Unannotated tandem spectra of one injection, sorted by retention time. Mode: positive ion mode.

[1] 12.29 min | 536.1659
149.0450	53
167.0556	19
221.0844	10
223.0636	9
225.0431	4
239.0949	6
281.0513	55
299.0619	100
341.0180	7
344.9763	24
359.0289	17
415.0367	41

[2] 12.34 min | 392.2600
207.1129	5
290.1834	4
306.1815	12
307.1850	35
308.1978	100
374.2440	38

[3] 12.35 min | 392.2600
289.3073	6
290.2611	4
307.3224	14
308.3081	21
374.3736	100
374.9789	9

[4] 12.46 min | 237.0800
177.1510	5
179.1822	7
180.1819	5
181.1669	4
191.1534	7
195.0402	100
195.7806	11
219.2390	35

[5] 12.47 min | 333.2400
149.0971	7
203.2328	4
205.1760	6
211.1519	10
219.2719	5
245.2501	6
255.2078	11
263.3153	12
273.2647	16
277.2546	8
287.2948	8
297.2877	9
315.3238	100
316.3595	6

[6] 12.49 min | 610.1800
149.0450	22
167.0555	8
221.0843	30
227.2004	12
239.0949	20
281.0513	14
285.0098	47
299.0618	29
344.9763	9
355.0702	100
400.9853	12
415.0368	10
418.9956	10

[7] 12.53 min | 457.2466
203.0883	5
295.2302	5
303.2858	5
351.3904	11
356.8717	12
372.3748	20
381.4455	9
383.6663	6
394.4407	27
397.4116	32
399.6532	10
400.6896	17
413.4314	9
416.2561	7
421.4221	7
439.4616	100
440.5302	23
448.4631	5

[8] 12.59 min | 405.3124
151.1686	6
155.1391	14
237.3000	14
275.3398	4
277.3194	6
303.2690	5
345.4251	8
348.4042	9
349.3011	100
359.3709	6
369.4191	13
373.4077	12
377.4496	6
387.4655	76
388.3527	15
396.6501	6

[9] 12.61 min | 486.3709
335.3289	9
405.4796	15
415.3260	7
422.5005	9
423.4519	42
426.3079	49
427.2638	16
428.4578	20
430.7485	62
431.4138	30
441.5114	60
450.6854	10
451.4937	24
458.6902	11
467.5602	15
469.5096	100
477.4304	45
478.0722	14

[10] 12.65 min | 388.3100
163.1393	32
331.3951	5
332.2772	18
343.2784	71
355.4023	7
370.4176	25
371.4543	100
372.3635	4
373.4232	4

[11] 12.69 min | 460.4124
140.1154	10
321.3564	30
347.4152	7
348.3836	100
349.2255	5
388.3170	5
404.3166	9
415.3630	4
442.3445	6
443.3640	6

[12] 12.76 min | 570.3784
481.3886	25
485.4489	61
489.5412	25
507.4750	58
508.3856	19
510.3978	21
511.4452	23
512.5708	39
525.5064	52
526.4476	28
528.4864	30
534.3202	16
535.5061	32
551.6232	20
552.5956	91
553.5364	100
556.0759	15
562.4144	21

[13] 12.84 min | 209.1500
111.0728	8
123.0811	7
152.1773	19
173.0866	5
191.1987	100
192.2131	6

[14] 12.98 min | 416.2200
313.3339	4
353.3564	23
355.4088	4
359.4391	5
371.3339	100
381.3862	6
383.4571	6
384.4705	5
397.4747	12
398.3941	24
399.3717	82

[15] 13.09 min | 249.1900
109.1013	9
135.0804	19
149.0599	5
149.0961	9
151.0755	9
161.0963	4
165.0910	4
175.1117	13
177.0909	7
178.0945	17
179.1069	11
192.1383	6
193.1224	100
230.1622	6
231.1758	9

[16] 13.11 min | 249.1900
135.0937	12
149.1000	8
176.1736	5
179.1374	15
189.2348	6
193.1947	100
194.0629	6
205.2320	5
221.1556	8
231.2538	89
232.2213	6

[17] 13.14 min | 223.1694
95.0813	6
125.0270	5
153.1696	11
177.1603	23
181.0513	10
191.2294	4
195.2278	4
205.2395	100
206.2081	7

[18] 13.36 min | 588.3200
133.0649	5
135.0805	34
136.0839	19
285.1486	9
286.1520	14
287.1547	8
325.1801	7
326.1834	13
327.1862	10
421.2279	5
571.2959	100

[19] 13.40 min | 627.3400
244.2349	16
302.3054	16
326.3805	35
357.3178	14
426.3624	35
474.4948	39
485.5714	19
515.5873	35
527.2158	99
541.5988	16
567.4563	41
569.4692	18
571.6511	15
591.4844	17
595.4798	21
609.6534	100
610.5289	49
618.3762	29

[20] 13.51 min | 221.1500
124.1290	5
135.1651	9
137.1772	9
138.1200	7
149.1589	53
151.1530	53
165.1343	78
177.1481	36
178.1266	7
179.1625	15
193.2205	10
203.2220	100
204.1660	8

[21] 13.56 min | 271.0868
124.1303	4
207.2542	5
211.1515	12
213.2606	6
215.2548	12
217.1558	5
225.2111	21
229.2797	7
234.1985	10
253.3198	100
254.3106	5

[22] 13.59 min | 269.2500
97.1352	23
111.0599	10
119.1615	22
121.1610	8
123.1484	100
137.1412	68
147.1163	15
153.1916	7
163.2051	36
167.1871	7
177.2250	29
181.2324	6
197.0784	6
207.9209	5
224.1921	6
227.2688	10
237.2938	5
252.2108	29

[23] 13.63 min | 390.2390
223.1906	4
306.3396	100
307.2751	23
362.4102	5

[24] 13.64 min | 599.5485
348.3944	6
460.5487	58
487.5822	100

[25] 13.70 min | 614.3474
329.3483	6
356.2152	6
357.1381	20
358.1614	9
359.1780	14
474.5490	6
483.5625	5
501.4734	100
502.5711	49
542.3504	6
556.6271	6
569.4725	8
579.5846	8
595.6616	24
596.6053	27
597.5701	24
604.9444	12
605.8271	11

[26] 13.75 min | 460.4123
140.1644	81
209.2469	14
211.2561	12
375.1980	14
376.4298	22
379.4581	23
386.4577	19
387.4657	10
400.3299	16
403.4584	27
404.4093	90
415.4941	58
416.3779	18
425.4406	26
428.4515	26
429.2450	10
442.5377	100
443.5106	94

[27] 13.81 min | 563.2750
363.1789	10
393.4490	13
487.4684	9
503.4125	35
504.5146	14
505.5417	34
506.4982	11
517.6212	9
518.4489	47
519.2954	10
527.4775	33
531.6304	20
533.5891	20
544.5167	22
545.5748	100
546.4598	16
554.3521	46
555.0917	38

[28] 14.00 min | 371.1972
116.9682	21
149.0594	6
175.0162	5
195.0360	100
221.1175	9
231.0786	6
268.2634	79
268.9503	7
271.1248	28
325.1430	17
333.2401	8

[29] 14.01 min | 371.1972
205.2221	15
221.2467	13
231.2066	12
249.2930	15
255.1355	16
259.2736	24
269.2327	33
271.2359	20
310.9176	10
315.2914	45
325.2274	97
326.2697	26
329.2003	45
335.3064	14
352.7462	14
353.3887	100
354.4353	18
355.2386	19

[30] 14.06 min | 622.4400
90.0632	20
121.0649	26
122.0684	9
131.0705	9
133.0860	100
134.0893	37
135.0903	12
147.0804	16
165.0910	26
166.0943	15
177.1118	24
178.1156	11
233.1899	33
234.1933	31
235.1960	12
277.2164	50
278.2194	52
279.2228	36

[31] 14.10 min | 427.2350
129.1503	9
159.1194	37
173.2023	7
185.1891	23
205.2036	18
269.3098	94
297.3616	9
298.3492	8
315.2974	33
325.3927	7
349.3542	11
367.2466	19
368.4145	6
381.3896	60
382.4542	20
383.3914	9
409.4912	100
410.4123	27

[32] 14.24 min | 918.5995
227.2298	23
901.1622	10
901.8518	100

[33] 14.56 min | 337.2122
123.1375	4
193.2389	5
195.1951	6
209.2117	7
281.2855	15
283.3494	7
291.3056	5
309.2916	7
319.3829	100
320.3210	6

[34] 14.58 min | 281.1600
149.1522	11
150.0662	9
151.0870	13
180.2172	6
205.1818	26
206.1850	56
207.2024	100
223.2615	5
224.2587	5
263.3300	53
264.3005	9

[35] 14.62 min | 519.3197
100.0758	2
136.0525	9
184.1696	3
218.1306	2
302.1963	2
379.2000	3
383.2539	4
419.2310	24
453.3334	2
456.3193	5
483.3427	12
519.3198	100

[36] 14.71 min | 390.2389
306.2941	100
307.2434	20
362.3481	5

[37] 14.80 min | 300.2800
140.1434	46
263.7331	14
264.2351	2
300.2775	100

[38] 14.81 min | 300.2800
141.1494	17
245.2431	6
263.9292	100
264.7864	5
271.2062	5
292.1772	55

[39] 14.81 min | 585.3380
123.1170	35
159.0654	5
176.0919	5
202.1074	12
216.1231	100
227.2007	5
242.1388	5
298.2015	4
324.2174	12
331.1866	6
371.2181	80
397.2334	4
585.3389	37

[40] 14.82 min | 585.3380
216.2632	50
298.3223	7
371.4182	100
453.4949	5
538.5844	11

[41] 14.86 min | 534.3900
121.0652	13
133.0860	100
134.0893	39
135.0906	14
165.0908	25
166.0939	17
177.1120	34
178.1150	18
209.1169	13
210.1197	14
233.1888	13
234.1934	17
277.2155	41
278.2191	40
279.2223	36
404.2362	41
405.2386	60
517.3640	84

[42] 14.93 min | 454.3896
365.4411	10
383.4578	100
401.4627	11
436.4884	31

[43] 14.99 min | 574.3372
248.3128	11
461.5639	20
476.4461	12
489.2621	15
511.5370	25
514.4788	12
515.5751	31
516.5006	42
517.5963	17
529.5371	11
530.3053	15
538.4277	26
539.5581	22
541.6363	12
544.6403	15
555.7745	23
556.6276	100
557.5120	50

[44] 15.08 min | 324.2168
222.1246	5
264.1464	12
266.3100	4
279.2559	100
283.3120	6

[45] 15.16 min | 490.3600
104.1071	54
121.0650	12
133.0860	53
134.0894	22
165.0906	28
166.0945	16
177.1118	16
178.1147	14
210.1196	8
234.1927	9
277.2144	17
278.2197	16
279.2217	21
359.2073	11
360.2096	42
361.2119	100
431.2169	73
473.3371	60

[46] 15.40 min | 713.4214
159.1963	5
216.2428	85
298.3190	39
416.4138	15
459.4622	4
499.4886	100
538.5486	7
581.5704	54

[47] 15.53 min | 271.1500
93.0700	6
121.0649	100
133.0860	20
147.0805	7
165.0910	45
209.1171	7
271.1513	9

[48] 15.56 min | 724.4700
103.0391	100
104.0424	14
121.0650	7
133.0860	5
147.0652	9
147.0804	5
165.0911	7
233.1900	11
234.1933	9
277.2166	15
278.2196	13

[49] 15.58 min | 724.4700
191.1330	8
233.2818	7
235.1867	34
236.1636	17
255.2545	4
277.3160	29
278.3024	29
279.2459	17
280.2180	8
321.3867	13
322.3643	18
323.2841	10
324.2609	5
593.4994	7
594.5084	23
595.5992	7
706.6187	100
707.6437	32

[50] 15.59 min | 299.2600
127.0396	9
157.8972	9
164.0674	13
165.1811	31
185.1374	14
195.2025	16
199.1520	100
205.2123	17
215.1906	27
217.1966	9
239.2823	73
243.2721	48
245.7664	16
253.2766	91
256.0790	13
258.8201	9
267.3287	40

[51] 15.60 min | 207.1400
123.1558	30
125.1324	9
135.1248	16
135.8433	4
137.0853	20
138.1073	9
151.1852	39
165.2089	29
189.2417	100
190.1018	10

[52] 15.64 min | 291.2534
97.1013	7
133.0859	27
135.0804	15
149.0599	14
151.0965	41
175.1116	10
179.0699	9
189.0909	21
189.1273	6
191.1065	10
193.0859	10
203.1066	28
207.1015	14
213.0905	10
217.1223	7
245.1900	40
255.1742	9
273.1848	100

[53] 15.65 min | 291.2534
89.0843	12
133.0509	16
151.1309	100
229.2710	19
273.2720	44

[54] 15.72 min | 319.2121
149.1711	14
163.1778	4
179.2219	19
197.1971	100
207.1959	20
261.2425	11
263.1934	90
263.8585	5
273.3225	6
301.3253	72

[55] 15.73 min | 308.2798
160.8032	5
182.1798	9
207.1996	9
234.2481	4
252.2682	9
263.1280	6
290.3573	86
291.3490	100
292.1003	7

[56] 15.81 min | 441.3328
269.3198	11
283.3341	15
315.3634	6
321.3916	12
325.3855	7
339.3167	5
353.4316	8
354.4136	7
360.3837	4
377.4655	10
381.4325	29
384.4574	4
385.4669	12
406.4180	4
409.4104	10
423.3895	100
424.4859	41
433.0305	12

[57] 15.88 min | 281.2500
123.1165	5
137.1763	5
151.1225	5
165.1920	6
179.2122	5
181.2098	8
197.2513	5
206.2304	4
207.2064	10
211.2634	4
223.2805	16
224.2214	7
225.2427	8
235.2530	8
239.3014	4
245.2827	31
263.3219	100

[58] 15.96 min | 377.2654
345.3644	100
359.4077	16

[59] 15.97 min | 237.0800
116.9680	54
134.9785	7
151.0754	6
152.0787	9
165.0909	7
166.0943	14
180.1098	4
195.0359	100
218.1620	8
237.0836	11

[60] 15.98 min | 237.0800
140.1630	4
195.1107	100
195.8954	14
218.2405	14
219.2793	23

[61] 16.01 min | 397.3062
149.1729	8
203.1322	5
207.2613	24
209.2651	6
215.2297	4
247.3073	4
251.3013	4
275.3175	12
323.3873	10
327.3957	4
337.3688	58
339.3481	11
351.3419	12
352.4365	9
355.3967	9
365.4416	13
378.7250	12
379.4313	100

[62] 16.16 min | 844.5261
359.4415	8
425.4597	5
451.3798	7
487.4987	17
531.5715	10
601.5428	6
659.8118	71
826.8932	20
827.7557	100

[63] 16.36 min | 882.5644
216.1848	10
298.2704	33
385.3663	37
416.3555	5
467.4810	48
499.4395	41
581.5468	90
585.6175	24
668.6575	50
699.6077	61
731.7048	25
750.7379	100
795.6694	4
864.7179	6
865.8578	21

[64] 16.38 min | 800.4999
227.2316	100
227.8638	10
487.5347	10
531.4552	6
701.1296	5
782.8271	7
783.6865	56

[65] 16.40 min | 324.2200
263.9447	100
265.2658	5
279.3237	13
316.3799	5

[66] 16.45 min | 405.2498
291.1945	20
303.1819	100
321.1923	10
375.2519	59

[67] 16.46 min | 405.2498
303.3334	100
304.0800	11
375.4391	92

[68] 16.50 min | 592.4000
165.1750	8
209.1241	14
210.1590	8
235.1495	32
236.1482	18
237.2052	11
277.2914	24
278.2972	30
279.2573	26
280.2460	12
321.3208	20
322.3362	22
323.3586	14
461.3502	26
462.3682	77
463.3635	73
574.5625	61
575.5385	100

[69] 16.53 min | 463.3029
106.9078	9
106.9432	8
123.0802	12
133.0862	25
145.0040	8
164.9228	9
168.9517	8
187.2258	9
274.8810	8
283.2815	14
294.1243	9
303.1822	100
330.2393	9
334.6912	8
375.2519	64
405.2518	20
461.3909	8
463.2975	49

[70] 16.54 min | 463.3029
370.8014	23
403.4343	6
405.3481	100
407.0252	8
431.4602	5
444.5277	11
445.4973	31
446.3439	24

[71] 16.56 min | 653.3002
541.3428	19
579.3812	9
597.4315	100
635.5024	5

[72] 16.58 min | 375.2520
217.2138	5
259.2902	45
274.3310	100
292.3308	13
317.3624	24
318.3515	26
331.3941	10
357.4248	8

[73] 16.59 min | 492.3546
129.1275	6
209.1521	4
215.0337	5
281.1992	5
303.1820	100
363.2742	88
364.2776	47
375.2518	73
379.2709	11
380.2789	5
393.3193	7
405.2497	35
418.2220	20

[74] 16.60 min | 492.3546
363.4293	21
364.4186	7
379.3983	5
405.4105	100
406.0511	6
474.5237	11
483.8711	8

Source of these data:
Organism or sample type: Homo sapiens
Instrument: LTQ Orbitrap Velos
Sample: material: primary human airway epithelial cells; treatment: icMERS-CoV infection; method: lipidomics LC-MS/MS positive mode, HSS T3 column, LTQ Orbitrap Velos; time: 36 h
Dataset: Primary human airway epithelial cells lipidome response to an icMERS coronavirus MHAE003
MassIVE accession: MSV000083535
